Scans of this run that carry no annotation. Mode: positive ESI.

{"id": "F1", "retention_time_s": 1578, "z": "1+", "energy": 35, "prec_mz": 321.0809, "mz": [96.9383,126.9338,144.8761,159.0446,162.9229,192.0875,230.9576,232.9992,241.1774,243.0498,261.1987,274.1703,275.1522,285.2008,285.9960,302.2901,303.0122,304.0483], "rel_int": [8,39,58,17,100,9,19,7,7,15,13,6,15,18,7,23,97,12]}

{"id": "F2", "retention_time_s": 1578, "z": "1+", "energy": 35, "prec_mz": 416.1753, "mz": [162.8514,320.8240,321.9788,338.2024,338.9424,339.9125,398.7597,399.8555], "rel_int": [4,44,36,8,100,71,17,11]}

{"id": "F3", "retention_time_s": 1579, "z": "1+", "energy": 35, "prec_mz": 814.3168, "mz": [399.3988,464.9410,551.5379,567.1887,603.4142,634.2839,638.0771,644.0878,652.2236,652.9051,682.5919,685.0876,691.9521,695.1299,724.2918,739.6489,760.1346,796.4072], "rel_int": [27,48,100,24,17,27,54,41,65,36,66,98,66,84,50,16,39,43]}

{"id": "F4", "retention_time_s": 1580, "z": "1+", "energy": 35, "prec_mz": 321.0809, "mz": [96.9882,126.9531,145.0126,158.9041,162.8776,176.9398,242.9816,250.2497,260.8994,274.9985,285.2427,298.8884,303.0818,304.1147], "rel_int": [7,41,81,6,100,6,15,8,8,25,10,8,83,5]}

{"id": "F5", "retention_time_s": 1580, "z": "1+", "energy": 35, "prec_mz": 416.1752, "mz": [163.0211,320.8954,321.9261,338.3033,338.9608,339.9223,398.8249,399.4590], "rel_int": [4,50,34,18,100,82,14,4]}

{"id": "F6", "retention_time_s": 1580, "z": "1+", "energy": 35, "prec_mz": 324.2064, "mz": [268.1733], "rel_int": [100]}

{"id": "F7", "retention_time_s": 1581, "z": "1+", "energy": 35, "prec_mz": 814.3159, "mz": [498.1050,551.5496,556.2758,594.7130,610.3032,638.3751,693.4438,726.1759,736.9300,798.2339], "rel_int": [36,14,11,100,27,24,18,31,48,32]}

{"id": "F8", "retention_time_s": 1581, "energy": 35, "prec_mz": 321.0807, "mz": [108.9755,127.0617,144.9218,159.1528,162.9670,219.1224,224.9337,261.1667,263.0760,275.0340,277.0468,284.9074,300.0172,302.2561,303.1520,304.2781,311.8297,314.6840], "rel_int": [5,24,51,15,100,5,9,8,7,28,7,22,8,18,82,8,6,15]}

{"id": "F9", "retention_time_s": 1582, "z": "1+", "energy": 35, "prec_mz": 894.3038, "mz": [361.1738,451.3029,529.5095,582.4821,615.1463,652.6215,658.1553,756.4620,762.6992,849.4915,876.8843], "rel_int": [14,26,32,24,9,44,13,100,29,21,7]}

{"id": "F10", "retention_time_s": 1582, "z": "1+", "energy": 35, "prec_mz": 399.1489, "mz": [213.1707,214.1027,225.1429,237.1458,268.1843,283.1524,290.7339,311.1540,315.2957,334.1535,339.3182,352.9714,354.7321,357.3149,358.9232,363.2663,381.2361,384.1826], "rel_int": [51,18,8,12,10,23,8,30,12,12,13,28,16,9,23,17,100,15]}

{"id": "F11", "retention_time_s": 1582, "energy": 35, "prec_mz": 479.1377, "mz": [303.1398,316.2101,317.0518,338.7876,340.3397,359.1627,375.8137,398.0764,408.9379,420.1684,425.1263,434.4754,435.2953,443.1847,444.2347,460.3340,461.2039,462.1762], "rel_int": [58,29,46,43,36,23,41,53,29,33,22,42,81,35,36,71,100,42]}

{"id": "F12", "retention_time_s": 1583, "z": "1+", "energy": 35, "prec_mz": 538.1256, "mz": [231.1346,306.0868,317.0856,334.1149,409.1880,520.2232], "rel_int": [8,9,6,100,79,16]}

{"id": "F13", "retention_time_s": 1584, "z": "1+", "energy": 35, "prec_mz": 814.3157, "mz": [415.1984,429.4141,489.1356,494.2017,511.7424,603.4352,616.3757,652.4434,740.2112,770.0439,796.3565], "rel_int": [47,33,67,47,51,66,70,82,37,81,100]}

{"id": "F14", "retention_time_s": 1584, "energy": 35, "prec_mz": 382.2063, "mz": [131.0460,149.1132,167.0087,213.1676,220.0973,235.1812,253.2610,266.1599,292.8605,307.3689,311.0164,328.9995,346.6548,347.2645,363.4108,364.1931,364.9352,373.6664], "rel_int": [21,53,74,81,25,13,13,22,79,29,21,51,59,20,54,100,68,20]}

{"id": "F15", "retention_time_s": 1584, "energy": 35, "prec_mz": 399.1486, "mz": [214.1380,237.1957,252.1823,265.3297,269.2553,283.2022,284.1443,309.3309,311.2663,328.0965,353.2877,355.1942,362.2828,364.2320,381.0680,382.1551,383.6739,390.3712], "rel_int": [19,27,28,26,18,22,30,20,21,27,20,18,22,25,100,36,18,49]}

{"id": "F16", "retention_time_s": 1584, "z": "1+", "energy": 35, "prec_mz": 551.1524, "mz": [170.9810,260.1033,389.1436,532.9346], "rel_int": [7,12,100,5]}

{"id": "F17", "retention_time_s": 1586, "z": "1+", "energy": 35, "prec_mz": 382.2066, "mz": [131.0972,148.9539,166.9934,184.9460,213.1763,266.1139,293.0889,307.2334,308.3545,316.1689,328.8776,339.0948,346.1647,346.9444,363.4133,364.2589,365.0583,372.8967], "rel_int": [10,62,100,12,78,14,83,59,13,11,36,16,41,41,23,41,21,21]}

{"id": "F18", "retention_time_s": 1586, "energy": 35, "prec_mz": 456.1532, "mz": [245.1006,412.2384], "rel_int": [10,100]}

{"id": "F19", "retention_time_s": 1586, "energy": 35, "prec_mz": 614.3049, "mz": [187.0194,199.1677,274.9088,353.3577,385.7470,402.3601,451.3862,452.4822,468.7088,481.0753,482.1796,485.2036,486.1401,499.9999,524.0088,579.0009,596.1306,597.8833], "rel_int": [38,30,30,24,77,29,31,21,52,25,35,24,20,22,59,43,100,48]}

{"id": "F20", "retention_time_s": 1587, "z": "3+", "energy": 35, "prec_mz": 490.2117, "mz": [196.4223,246.9395,265.0355,290.1667,294.8356,308.2984,325.3696,340.5823,341.1915,343.2232,357.2076,360.8611,415.2405,426.8080,454.4015,471.3431,472.3600,473.0741], "rel_int": [10,14,100,11,49,11,22,38,19,22,11,32,17,14,11,17,94,28]}

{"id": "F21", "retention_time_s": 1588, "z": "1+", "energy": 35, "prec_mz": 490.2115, "mz": [228.9838,262.2026,265.1747,295.0137,308.1396,338.8625,340.1655,340.9243,342.2266,343.2986,361.3284,400.7441,402.4360,409.0032,425.9434,426.8499,472.2687,473.1584], "rel_int": [14,17,38,37,18,8,16,32,9,32,25,13,8,9,14,30,100,38]}

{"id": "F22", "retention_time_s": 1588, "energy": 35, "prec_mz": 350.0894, "mz": [169.9767,187.9841], "rel_int": [13,100]}

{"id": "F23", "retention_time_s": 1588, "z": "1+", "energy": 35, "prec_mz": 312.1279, "mz": [230.2289,230.9348,247.8782,248.8690,250.2315,266.1133,268.3062,270.9545,276.9080,293.8791,294.6940], "rel_int": [6,33,10,100,5,9,6,7,6,20,46]}

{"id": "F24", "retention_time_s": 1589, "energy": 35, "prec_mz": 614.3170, "mz": [303.1894,355.3184,360.2446,434.2517,441.8189,452.2803,464.1083,482.5291,485.4118,505.4564,506.4483,541.2217,569.0090,570.3004,577.9167,594.4425,596.5466,597.2960], "rel_int": [23,28,31,43,24,32,49,22,38,24,29,48,40,31,22,100,84,24]}

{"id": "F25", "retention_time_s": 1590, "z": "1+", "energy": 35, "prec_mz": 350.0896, "mz": [170.0073,187.9805], "rel_int": [13,100]}

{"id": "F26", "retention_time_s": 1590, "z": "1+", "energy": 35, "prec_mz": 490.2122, "mz": [179.0469,229.1495,265.0639,279.3043,295.0424,308.0827,328.1169,341.3800,343.0922,360.9674,391.0665,403.3686,415.2247,427.0080,441.6785,472.0467,472.8971,481.9411], "rel_int": [12,10,100,17,39,42,20,12,77,17,13,9,29,15,10,75,21,12]}

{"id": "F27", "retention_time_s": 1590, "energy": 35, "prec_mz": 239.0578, "mz": [100.9930,133.0371,221.0161], "rel_int": [5,5,100]}

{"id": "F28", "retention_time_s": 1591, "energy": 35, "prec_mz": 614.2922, "mz": [330.2110,373.7106,400.3023,427.3200,452.1517,479.9802,481.8305,484.2447,485.2955,496.2712,500.2933,539.3713,542.5739,564.7691,570.2349,585.5673,595.4724,596.3486], "rel_int": [35,22,20,17,32,17,29,17,100,23,33,23,28,16,27,16,26,73]}

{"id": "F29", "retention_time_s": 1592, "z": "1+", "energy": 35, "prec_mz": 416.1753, "mz": [162.9460,320.1157,320.9002,338.2908,338.9574,398.7698], "rel_int": [5,10,59,12,100,10]}

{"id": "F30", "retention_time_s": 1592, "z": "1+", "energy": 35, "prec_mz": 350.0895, "mz": [170.0124,187.9978], "rel_int": [13,100]}

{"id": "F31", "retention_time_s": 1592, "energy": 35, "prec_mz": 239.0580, "mz": [101.0395,132.9971,221.0082], "rel_int": [5,5,100]}

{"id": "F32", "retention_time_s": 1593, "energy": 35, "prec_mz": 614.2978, "mz": [217.2520,304.3382,356.4015,374.4210,427.0225,451.2767,452.3804,453.0061,466.5188,482.1559,550.3466,560.5905,581.8825,587.1187,588.9193,595.4457,596.3351,601.8004], "rel_int": [20,19,14,14,14,18,19,14,35,17,18,24,47,35,17,36,100,36]}

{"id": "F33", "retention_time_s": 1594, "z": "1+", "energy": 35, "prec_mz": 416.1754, "mz": [162.9540,302.9425,320.1771,320.9062,338.1711,339.0050,398.2716,399.0132], "rel_int": [6,4,7,54,12,100,6,6]}

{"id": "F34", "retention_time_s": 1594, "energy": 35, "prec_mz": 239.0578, "mz": [101.0533,132.9491,220.9826], "rel_int": [5,5,100]}

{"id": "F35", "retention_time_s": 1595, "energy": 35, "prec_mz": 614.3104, "mz": [277.1237,288.3385,356.1673,362.0652,394.1800,434.3997,438.3945,452.1124,484.1052,485.3321,512.4415,523.4850,553.9832,560.1144,568.5969,577.4905,596.2301,601.1014], "rel_int": [59,48,41,68,45,45,35,83,54,100,50,37,96,39,47,38,92,59]}

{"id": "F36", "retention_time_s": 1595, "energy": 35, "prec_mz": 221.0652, "mz": [83.0103,117.0435,202.9835], "rel_int": [7,7,100]}

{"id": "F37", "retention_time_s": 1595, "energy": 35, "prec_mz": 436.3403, "mz": [274.1009,390.3731,391.0528,418.3189,427.0616], "rel_int": [6,13,100,8,5]}

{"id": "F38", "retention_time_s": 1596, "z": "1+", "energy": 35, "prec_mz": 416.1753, "mz": [162.9047,302.9843,320.2196,321.0208,338.3472,339.0475,398.1017,398.7977], "rel_int": [6,6,12,59,23,100,5,8]}

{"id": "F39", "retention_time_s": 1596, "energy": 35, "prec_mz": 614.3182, "mz": [298.1765,356.1048,361.3581,364.0391,387.0842,408.2396,411.3171,428.3006,451.9235,512.2440,550.9092,552.1469,554.4412,568.0354,578.2178,595.8000,596.4088,604.4216], "rel_int": [23,16,15,20,21,57,75,14,50,25,27,46,46,17,55,100,55,18]}

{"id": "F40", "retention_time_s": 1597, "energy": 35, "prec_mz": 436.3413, "mz": [260.8445,274.1194,390.3953,391.0787,418.1856,419.1844], "rel_int": [6,5,15,100,14,4]}

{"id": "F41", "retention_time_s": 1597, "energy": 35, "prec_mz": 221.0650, "mz": [82.9908,116.9867,202.9598], "rel_int": [7,8,100]}

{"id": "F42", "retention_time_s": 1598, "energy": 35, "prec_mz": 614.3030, "mz": [226.9412,356.3635,402.3360,403.8435,433.1803,452.3649,466.4724,479.5064,516.3338,524.1584,526.2116,529.5959,538.1524,543.0500,569.5960,570.4988,596.8443,597.7900], "rel_int": [61,35,35,33,42,75,76,37,49,73,40,38,38,42,74,33,100,86]}

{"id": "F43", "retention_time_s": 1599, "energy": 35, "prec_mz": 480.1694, "mz": [168.9372,193.0695,210.9155,235.0350,247.1243,265.0392,283.1181,294.9039,300.7143,312.1318,330.6701,435.2041,462.0358], "rel_int": [29,8,6,20,7,38,7,7,8,8,22,5,100]}

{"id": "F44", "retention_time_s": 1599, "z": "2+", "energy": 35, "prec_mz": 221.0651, "mz": [82.9875,117.0834,203.0229], "rel_int": [6,6,100]}

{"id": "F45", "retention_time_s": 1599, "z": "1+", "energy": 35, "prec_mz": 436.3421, "mz": [148.9844,274.1268,348.1751,390.9838,400.4255,418.1100], "rel_int": [5,6,4,100,5,8]}

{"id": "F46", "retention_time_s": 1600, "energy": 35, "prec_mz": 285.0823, "mz": [152.9572,222.8278,266.2595,267.1651], "rel_int": [100,7,5,7]}

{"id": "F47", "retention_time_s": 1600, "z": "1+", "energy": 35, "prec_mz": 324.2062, "mz": [268.1833], "rel_int": [100]}

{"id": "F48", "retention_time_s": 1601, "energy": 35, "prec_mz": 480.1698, "mz": [151.0775,169.0087,193.1168,211.1022,219.2036,234.9942,247.2263,258.8433,265.0468,282.2082,283.0612,295.0758,300.9315,312.0699,330.9459,435.1630,436.2435,462.1277], "rel_int": [8,34,11,6,4,15,11,6,32,5,11,5,15,7,12,11,5,100]}

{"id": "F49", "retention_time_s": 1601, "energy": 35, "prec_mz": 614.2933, "mz": [234.2271,272.8250,301.8813,351.8861,466.5354,471.3080,482.2231,486.4294,512.4350,516.2419,517.9190,533.2975,549.6055,554.1880,578.6030,586.6671,595.5663,596.4125], "rel_int": [29,38,20,25,30,20,31,25,69,31,20,41,40,59,23,30,100,30]}

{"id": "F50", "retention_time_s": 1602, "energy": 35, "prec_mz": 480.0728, "mz": [151.0938,169.0375,193.1600,211.0318,235.0390,246.9578,265.0192,283.0399,294.8743,300.7899,312.1703,330.7303,348.2639,435.1645,462.0320,462.9554], "rel_int": [8,45,15,9,18,8,61,13,8,22,8,21,6,13,100,8]}

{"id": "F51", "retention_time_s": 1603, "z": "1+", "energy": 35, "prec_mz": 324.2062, "mz": [268.1565], "rel_int": [100]}

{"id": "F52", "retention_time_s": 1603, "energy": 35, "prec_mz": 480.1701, "mz": [151.0233,169.0191,193.0492,211.0295,235.0884,247.1871,265.0132,282.9253,294.9873,300.8600,312.3113,330.8097,348.1656,350.9554,435.2182,462.0738], "rel_int": [11,27,10,7,16,10,46,13,5,13,5,21,6,4,9,100]}

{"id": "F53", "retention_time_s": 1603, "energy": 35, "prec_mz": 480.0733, "mz": [151.0366,169.0427,193.0927,235.0626,247.1378,258.8686,265.0183,282.8560,294.9053,300.8461,317.9194,330.7391,348.3058,435.2737,436.3914,461.5640,462.1642,468.6991], "rel_int": [10,27,9,18,9,5,32,9,11,21,5,15,9,15,7,16,100,5]}

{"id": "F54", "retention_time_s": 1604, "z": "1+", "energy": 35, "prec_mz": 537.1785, "mz": [180.9692,245.2336,307.2512,320.8045,338.1437,339.0605,360.2032,361.3640,375.2520,407.0512,408.1693,418.9912,422.3628,475.2283,478.5464,503.8109,518.9426,519.5594], "rel_int": [43,25,24,56,22,65,39,40,100,38,26,21,17,41,20,29,93,31]}

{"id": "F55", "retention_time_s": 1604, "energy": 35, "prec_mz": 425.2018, "mz": [213.1780,310.2665,350.1837,407.1963], "rel_int": [100,29,7,14]}

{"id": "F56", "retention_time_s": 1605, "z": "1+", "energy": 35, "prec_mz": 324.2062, "mz": [268.1263], "rel_int": [100]}

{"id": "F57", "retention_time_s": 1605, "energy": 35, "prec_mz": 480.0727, "mz": [150.0298,151.0702,168.9611,193.0482,210.9867,235.1114,247.1039,258.8240,264.2627,265.0886,282.9608,294.9698,300.9162,317.9573,435.2921,436.2391,444.5146,462.0859], "rel_int": [5,7,37,9,10,13,12,7,5,34,7,6,17,6,12,5,4,100]}

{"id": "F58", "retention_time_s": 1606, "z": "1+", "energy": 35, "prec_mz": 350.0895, "mz": [170.0034,171.0390,188.0180,188.9532], "rel_int": [11,5,100,39]}

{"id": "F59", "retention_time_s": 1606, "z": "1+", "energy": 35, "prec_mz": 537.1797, "mz": [216.9881,321.3184,338.8887,361.1804,375.1887,407.2740,431.4758,451.2327,475.0887,477.2587,482.8349,489.2037,491.2073,493.0513,502.8470,518.4252,519.1618,528.7755], "rel_int": [27,67,67,44,58,33,18,18,24,33,29,36,37,23,27,46,100,32]}

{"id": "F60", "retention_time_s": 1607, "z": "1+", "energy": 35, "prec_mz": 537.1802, "mz": [201.2230,331.0009,338.8421,356.0624,360.9882,375.2685,407.2717,408.1022,425.2220,464.9940,472.1745,477.4424,491.1733,492.3223,493.1964,518.2791,519.2119,531.7704], "rel_int": [14,17,71,19,76,48,18,36,32,16,15,19,19,17,27,57,100,20]}

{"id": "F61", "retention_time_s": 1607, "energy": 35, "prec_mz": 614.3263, "mz": [289.1609,315.2307,359.2105,373.6606,392.4156,449.3848,452.3467,474.3908,482.6517,484.9318,494.2596,500.1697,512.4586,522.1224,551.2836,567.9735,596.2730,605.1406], "rel_int": [24,15,18,29,26,18,32,43,14,18,14,38,15,50,29,83,100,44]}

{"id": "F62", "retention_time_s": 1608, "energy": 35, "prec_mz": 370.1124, "mz": [162.0215,190.0611,208.0006,295.0750,324.1984,327.3018,335.2819,351.1792,352.2292,353.1461,360.6554], "rel_int": [7,12,100,9,4,11,6,6,11,12,7]}

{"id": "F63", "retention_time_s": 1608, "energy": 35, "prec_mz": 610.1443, "mz": [231.0823,306.1155,317.0662,334.1311,352.0844,355.2384,446.0793,447.1988,448.2679,463.3547,480.2686,481.2678,566.5145,591.2505,592.2889], "rel_int": [16,23,20,100,12,4,9,18,5,4,8,46,6,12,11]}

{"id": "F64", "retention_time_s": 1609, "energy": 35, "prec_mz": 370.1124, "mz": [162.0666,189.9876,208.0785,294.9852,327.2477,352.0750,353.1037], "rel_int": [5,12,100,11,6,9,10]}

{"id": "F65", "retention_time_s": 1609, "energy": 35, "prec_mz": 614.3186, "mz": [288.2565,302.0760,303.2636,335.9551,422.2978,431.4287,433.9187,448.4899,481.3094,485.1021,515.9341,522.4989,541.5693,570.3032,578.4310,595.3353,596.0009,605.4283], "rel_int": [48,66,51,31,32,28,100,38,32,42,66,39,59,30,61,68,40,33]}

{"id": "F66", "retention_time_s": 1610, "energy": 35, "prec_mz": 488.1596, "mz": [231.0713,249.0832,294.9356,341.2011,359.2336,406.7857,413.2433,424.1164,424.8760,470.2538], "rel_int": [14,100,7,69,9,61,9,10,46,8]}

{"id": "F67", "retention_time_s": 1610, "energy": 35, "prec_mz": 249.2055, "mz": [100.9941,114.9635,117.0626,173.0377,193.2185,202.9876,217.0740,221.0387,231.0506], "rel_int": [5,25,10,100,8,5,35,5,28]}

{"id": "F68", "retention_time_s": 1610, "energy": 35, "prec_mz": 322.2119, "mz": [160.0770,219.9614,234.1680,243.9717,251.1510,262.0129,276.1430,304.2295,305.2826], "rel_int": [4,12,31,5,33,9,6,16,100]}

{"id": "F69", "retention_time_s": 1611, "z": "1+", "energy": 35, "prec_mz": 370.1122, "mz": [190.0010,208.0883,295.0530,327.1432,352.4129], "rel_int": [8,100,5,5,7]}

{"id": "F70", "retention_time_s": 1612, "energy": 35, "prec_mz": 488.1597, "mz": [231.1107,248.9097,341.1689,359.1561,406.6895,424.1176,424.8299,470.1215], "rel_int": [13,100,43,6,57,13,52,6]}

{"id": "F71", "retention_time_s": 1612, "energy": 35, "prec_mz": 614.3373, "mz": [244.0071,283.9642,331.2711,355.1956,392.1765,433.8564,451.3028,452.2119,456.3572,463.7002,482.1912,507.2619,570.1254,576.7646,578.3505,596.3337,596.9524,606.1192], "rel_int": [29,20,34,34,22,22,21,48,19,32,28,19,19,20,45,100,50,43]}

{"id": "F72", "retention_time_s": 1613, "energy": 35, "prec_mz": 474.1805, "mz": [230.9653,248.8787,294.8306,342.2318,375.1545,384.6961,393.0206,402.7914,410.1754,410.8953,456.3399], "rel_int": [8,18,5,12,7,5,32,4,13,100,16]}

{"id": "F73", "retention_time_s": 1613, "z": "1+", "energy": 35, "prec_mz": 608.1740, "mz": [317.0777,446.2532,479.1252], "rel_int": [26,100,9]}

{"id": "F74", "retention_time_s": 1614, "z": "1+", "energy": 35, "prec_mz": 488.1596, "mz": [231.0433,248.8795,294.7531,341.1348,406.2500,407.0389,413.2751,424.3324,424.9452,470.2596], "rel_int": [17,100,7,26,16,37,4,22,47,5]}

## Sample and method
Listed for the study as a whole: Petroselinum crispum, blank sample
MS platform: LTQ-FT (Thermo Fisher Scientific)
This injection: cultivar: Paramount; tissue: root; treatment: cultivation shelf grown; organism: Petroselinum crispum
Data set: LC-MS analysis of parsley
